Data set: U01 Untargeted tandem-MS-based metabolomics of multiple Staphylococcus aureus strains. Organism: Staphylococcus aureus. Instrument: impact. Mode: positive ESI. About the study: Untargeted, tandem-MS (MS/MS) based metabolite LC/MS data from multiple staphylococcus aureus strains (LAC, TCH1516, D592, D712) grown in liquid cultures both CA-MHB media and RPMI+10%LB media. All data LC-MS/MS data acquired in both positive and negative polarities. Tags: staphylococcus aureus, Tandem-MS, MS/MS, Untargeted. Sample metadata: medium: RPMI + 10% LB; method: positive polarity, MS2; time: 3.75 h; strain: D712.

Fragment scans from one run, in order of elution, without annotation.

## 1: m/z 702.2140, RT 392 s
            ProductMz    relative abundance
              147.062                    53
              149.044                    92
              167.053                   149
              207.029                    46
              223.062                   534
              224.063                    49
              225.042                   278
              239.096                    54
              266.999                   117
              268.980                    33
              281.048                   245
              282.051                    56
              283.044                    35
              285.004                   209
              286.008                    62
              287.007                    33
              297.079                    70
              299.060                   557
              300.057                   121
              341.017                   231
              342.019                    97
              343.015                    43
              355.068                   999
              356.068                   328
              357.067                   163
              358.065                    39
              359.024                   374
              360.029                   156
              361.026                    78
              371.097                   243
              372.103                    62
              373.094                    36
              429.086                   260
              430.095                    43
              431.085                    68
              445.117                    43

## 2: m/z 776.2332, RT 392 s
            ProductMz    relative abundance
              149.045                    71
              167.054                   180
              223.063                   250
              224.062                    83
              225.043                   168
              266.995                    84
              281.052                   241
              282.052                    47
              283.050                    48
              285.009                   219
              286.005                    77
              297.079                   157
              299.061                   601
              300.064                   121
              301.064                    62
              303.014                    69
              341.017                   175
              343.019                    47
              355.070                   999
              356.068                   446
              357.036                    63
              357.071                   214
              358.063                    60
              359.030                   341
              360.027                   115
              361.015                    90
              371.102                   408
              372.100                   116
              373.095                   118
              415.026                    74
              429.087                   205
              430.089                   140
              431.086                    70
              445.122                    99
              446.127                    49
              504.101                    52

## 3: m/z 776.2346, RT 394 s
            ProductMz    relative abundance
              167.056                   122
              207.028                    40
              223.062                   428
              224.060                    48
              225.042                   160
              266.995                   160
              268.000                    46
              268.979                    41
              281.050                   234
              282.049                    47
              285.008                   252
              286.009                    93
              297.082                   113
              298.081                    65
              299.058                   421
              300.061                   101
              301.062                    45
              303.015                    39
              341.018                   247
              342.997                    39
              355.068                   999
              356.071                   300
              357.068                   159
              359.026                   349
              360.029                    68
              361.028                    96
              371.099                   295
              372.106                    71
              373.095                    70
              415.034                   102
              429.086                   240
              430.091                    83
              431.090                    50
              445.121                    86
              446.123                    45
              503.097                    38

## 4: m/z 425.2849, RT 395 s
            ProductMz    relative abundance
               84.081                   100
               95.083                    89
              292.181                    55
              301.115                   166
              385.186                    69
              425.289                   999

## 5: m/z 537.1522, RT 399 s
            ProductMz    relative abundance
              139.127                    39
              147.064                    36
              182.124                    43
              207.043                    38
              223.078                    31
              261.971                    33
              281.286                   190
              281.344                    74
              282.275                   999
              283.279                   266
              284.275                    35
              297.071                    35
              299.081                    59
              299.304                   260
              300.258                    41
              300.291                    55
              300.313                    59
              300.351                    52
              355.074                   118
              356.063                    41
              357.018                    32
              414.994                    34
              415.053                    33
              461.088                    37
              486.151                    37
              535.315                    31

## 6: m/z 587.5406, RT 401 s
            ProductMz    relative abundance
              185.153                   714
              197.081                   556
              279.184                   607
              282.318                   649
              299.300                   571
              319.222                   585
              383.303                   999
              393.986                   628
              411.977                   728
              475.963                   549
              531.474                   707
              558.013                   970
              558.070                   742
              585.476                   856

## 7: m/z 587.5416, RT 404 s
            ProductMz    relative abundance
              185.057                   764
              203.080                   861
              237.175                   877
              305.088                   853
              329.167                   690
              339.300                   674
              351.221                   999
              413.267                   707
              586.038                   796

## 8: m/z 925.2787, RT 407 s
            ProductMz    relative abundance
              167.051                    99
              223.059                   374
              225.048                   132
              281.028                   115
              281.053                   147
              284.966                   109
              285.009                   323
              285.996                   116
              297.073                   170
              297.121                    95
              298.067                    92
              299.060                   361
              300.059                   191
              340.999                   209
              355.008                   110
              355.063                   999
              356.036                   117
              356.081                   418
              357.061                   270
              357.090                   180
              359.021                   344
              360.001                   100
              360.035                    92
              361.022                   241
              371.084                   445
              372.095                   232
              373.015                    95
              373.074                   129
              429.077                   464
              429.153                   170
              430.074                   146
              430.138                    89
              445.055                    86
              445.120                   202
              446.141                   105
              503.079                   104

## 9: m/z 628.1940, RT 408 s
            ProductMz    relative abundance
              149.042                    63
              167.055                    73
              207.026                    58
              223.059                   525
              224.061                   103
              225.039                   271
              226.044                    47
              227.038                    46
              266.997                   158
              267.999                    63
              268.983                    36
              281.047                   163
              282.044                    59
              285.007                   283
              286.009                    84
              287.001                    39
              297.082                    67
              299.059                   384
              299.112                    42
              300.062                    94
              303.014                    48
              341.017                   120
              342.014                    42
              355.067                   999
              356.069                   289
              357.067                   155
              358.063                    39
              359.023                   179
              360.027                    86
              361.034                    38
              371.100                   182
              372.105                    59
              373.090                    64
              429.087                    81
              430.088                    42
              431.079                    37

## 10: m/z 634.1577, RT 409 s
            ProductMz    relative abundance
              223.063                   400
              224.073                   390
              225.050                   556
              226.046                   208
              226.073                   195
              227.045                   207
              267.998                   187
              269.011                   336
              270.005                   183
              283.042                   359
              285.000                   215
              285.052                   163
              286.007                   318
              287.007                   513
              288.006                   242
              289.007                   186
              299.070                   265
              300.063                   407
              301.053                   326
              302.077                   159
              303.078                   143
              342.012                   154
              343.010                   288
              355.072                   190
              356.075                   503
              357.077                   895
              358.030                   184
              358.081                   630
              359.067                   505
              360.022                   211
              361.031                   287
              362.036                   157
              374.071                   187
              375.094                   141
              432.101                   199
              634.165                   999

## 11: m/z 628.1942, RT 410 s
            ProductMz    relative abundance
              149.043                   124
              167.052                   106
              207.032                   120
              223.064                   678
              224.055                    77
              224.069                    95
              225.042                   295
              226.044                    72
              267.000                   281
              268.006                    50
              268.990                    41
              281.048                   262
              282.049                    73
              285.007                   536
              286.008                    97
              287.012                    43
              297.083                    83
              299.059                   470
              300.058                   168
              301.068                    56
              304.026                    38
              341.011                   106
              342.019                    79
              343.010                    48
              355.071                   999
              356.073                   409
              357.068                   126
              358.050                    37
              358.079                    43
              359.024                   243
              360.038                    57
              371.102                   138
              372.102                    82
              373.084                    75
              429.076                    51
              430.087                    50

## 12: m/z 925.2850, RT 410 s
            ProductMz    relative abundance
              223.062                   295
              225.050                   107
              226.038                    66
              227.022                    61
              266.959                    63
              267.010                   121
              281.051                   131
              283.046                    91
              285.014                   154
              297.077                   106
              298.090                    66
              299.038                   210
              299.066                   265
              300.064                    71
              341.025                   161
              354.981                    70
              355.069                   999
              355.978                    70
              356.070                   443
              357.074                   187
              358.070                   157
              359.020                   397
              360.036                   131
              361.026                    88
              371.100                   624
              372.103                   149
              373.098                   121
              415.039                   109
              417.029                    86
              429.090                   342
              430.073                   155
              431.095                   103
              445.091                    78
              445.135                   142
              446.130                   181
              448.113                    67

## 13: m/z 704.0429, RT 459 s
            ProductMz    relative abundance
               83.966                    48
              167.061                    50
              237.100                    58
              333.005                    51
              371.970                    52
              372.091                    59
              388.791                    73
              410.881                    53
              442.915                    48
              588.949                    48
              602.006                    73
              603.005                    57
              643.936                    78
              644.005                   999
              645.022                   174

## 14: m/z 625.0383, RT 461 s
            ProductMz    relative abundance
              290.929                    11
              331.956                    19
              351.962                    14
              393.975                    34
              413.974                    27
              415.973                    19
              455.985                    27
              475.993                    30
              476.991                    10
              477.991                    54
              540.007                   135
              541.009                    28
              558.020                    51
              559.017                    12
              622.027                   999
              623.029                   323

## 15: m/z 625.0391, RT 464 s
            ProductMz    relative abundance
              331.952                    18
              351.958                    12
              393.970                    25
              413.975                    23
              415.970                    15
              455.990                    24
              475.995                    27
              477.992                    38
              478.992                    14
              540.005                   113
              541.012                    23
              558.017                    45
              559.018                    15
              622.029                   999
              623.032                   295

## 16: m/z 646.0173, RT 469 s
            ProductMz    relative abundance
              178.915                    79
              219.019                    57
              243.985                    61
              257.984                    64
              318.976                    61
              324.938                    73
              393.943                    63
              404.920                    77
              472.776                    66
              643.956                   136
              644.008                   999
              646.014                   112

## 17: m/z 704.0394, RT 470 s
            ProductMz    relative abundance
              186.046                    45
              219.016                    47
              277.009                    42
              326.943                    37
              352.922                    47
              390.426                    60
              582.014                    37
              602.030                    95
              644.011                   999
              645.003                   111
              645.059                    41

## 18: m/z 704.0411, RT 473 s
            ProductMz    relative abundance
               84.959                   118
              185.049                    52
              253.977                    73
              370.832                    52
              374.943                    59
              385.857                    59
              421.130                    59
              451.945                    52
              452.918                    65
              502.801                    54
              565.992                    61
              602.035                   100
              622.036                   122
              644.013                   999
              644.877                    52
              645.006                   136

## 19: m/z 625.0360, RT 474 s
            ProductMz    relative abundance
              331.955                    16
              351.961                    11
              393.970                    34
              413.977                    18
              415.973                    25
              455.989                    25
              475.993                    29
              477.989                    50
              540.006                   114
              541.006                    31
              558.019                    48
              622.030                   999
              623.033                   320

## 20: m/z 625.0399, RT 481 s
            ProductMz    relative abundance
              289.939                    11
              331.951                    15
              351.957                    12
              393.966                    26
              413.977                    15
              415.969                    21
              455.984                    22
              475.995                    29
              477.988                    54
              540.005                   117
              541.005                    27
              558.012                    38
              622.028                   999
              623.032                   291

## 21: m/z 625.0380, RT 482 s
            ProductMz    relative abundance
              289.945                    14
              331.953                    15
              351.961                    19
              353.956                    12
              373.967                    11
              393.970                    38
              413.974                    16
              415.972                    22
              455.986                    29
              475.995                    25
              477.989                    52
              478.990                    13
              540.006                   130
              541.007                    28
              558.015                    44
              622.029                   999
              623.032                   282

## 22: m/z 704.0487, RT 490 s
            ProductMz    relative abundance
               86.095                    97
              170.994                    63
              189.028                    55
              316.031                    56
              376.898                    82
              379.914                    61
              400.911                    85
              426.859                    61
              487.999                    68
              516.788                    55
              602.013                   124
              622.033                   100
              644.011                   999
              645.027                    83

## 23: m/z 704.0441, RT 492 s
            ProductMz    relative abundance
              163.008                    58
              212.136                    47
              289.027                    46
              328.930                    56
              331.002                    73
              383.888                    53
              394.879                    49
              473.091                    53
              566.823                    51
              602.029                    76
              644.005                   999
              645.001                   149
              664.651                    47

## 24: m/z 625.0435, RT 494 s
            ProductMz    relative abundance
              289.943                    11
              331.960                    16
              351.965                    16
              393.971                    35
              413.980                    22
              415.972                    14
              455.987                    30
              457.995                    12
              475.996                    41
              477.990                    54
              478.978                    11
              540.010                   135
              541.005                    31
              558.019                    51
              559.024                    11
              622.030                   999
              623.033                   326

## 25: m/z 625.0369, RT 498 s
            ProductMz    relative abundance
              269.939                    17
              274.930                    11
              287.949                    11
              289.945                    21
              290.919                    11
              291.936                    12
              329.965                    12
              331.954                    35
              351.965                    21
              353.958                    11
              393.971                    39
              395.969                    14
              413.978                    34
              415.968                    29
              416.961                    11
              455.990                    45
              457.989                    10
              475.996                    36
              476.997                    11
              477.990                    56
              478.994                    18
              540.009                   166
              541.007                    36
              558.022                    53
              559.016                    16
              622.024                   999
              623.029                   320

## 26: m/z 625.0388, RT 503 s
            ProductMz    relative abundance
              291.939                    10
              331.945                    22
              351.960                    11
              393.967                    39
              413.987                    20
              415.968                    21
              455.984                    32
              457.982                    11
              475.997                    25
              477.986                    58
              478.973                    10
              479.011                    10
              540.006                   135
              541.020                    29
              558.019                    43
              559.024                    11
              622.029                   999
              623.032                   339

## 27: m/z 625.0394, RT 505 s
            ProductMz    relative abundance
              331.955                    16
              351.957                    12
              393.974                    23
              413.976                    17
              415.973                    15
              455.992                    24
              475.995                    26
              477.995                    39
              540.012                   118
              541.009                    30
              558.021                    44
              559.032                    10
              622.032                   999
              623.036                   283

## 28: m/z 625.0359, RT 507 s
            ProductMz    relative abundance
              125.989                    12
              186.961                    11
              269.937                    14
              289.943                    17
              291.938                    10
              311.948                    10
              331.954                    22
              351.954                    17
              353.951                    11
              393.970                    49
              413.973                    31
              415.974                    25
              455.985                    31
              457.986                    12
              475.996                    41
              477.988                    57
              478.972                    14
              540.006                   145
              541.010                    43
              558.024                    48
              559.020                    11
              622.027                   999
              623.028                   277

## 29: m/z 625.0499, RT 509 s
            ProductMz    relative abundance
              269.942                    10
              289.949                    10
              331.947                    18
              351.954                    11
              393.967                    31
              413.977                    18
              415.974                    19
              455.981                    25
              457.993                    11
              475.992                    36
              477.991                    62
              478.993                    13
              540.009                   140
              541.011                    33
              558.017                    39
              622.033                   999
              623.037                   316

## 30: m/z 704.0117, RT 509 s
            ProductMz    relative abundance
              221.078                    63
              269.098                    52
              330.792                    51
              362.375                    72
              386.005                    70
              455.999                    61
              486.946                    65
              582.039                    74
              601.997                    57
              609.213                    48
              644.020                   999
              644.986                   168
              645.025                   157
              685.992                    53
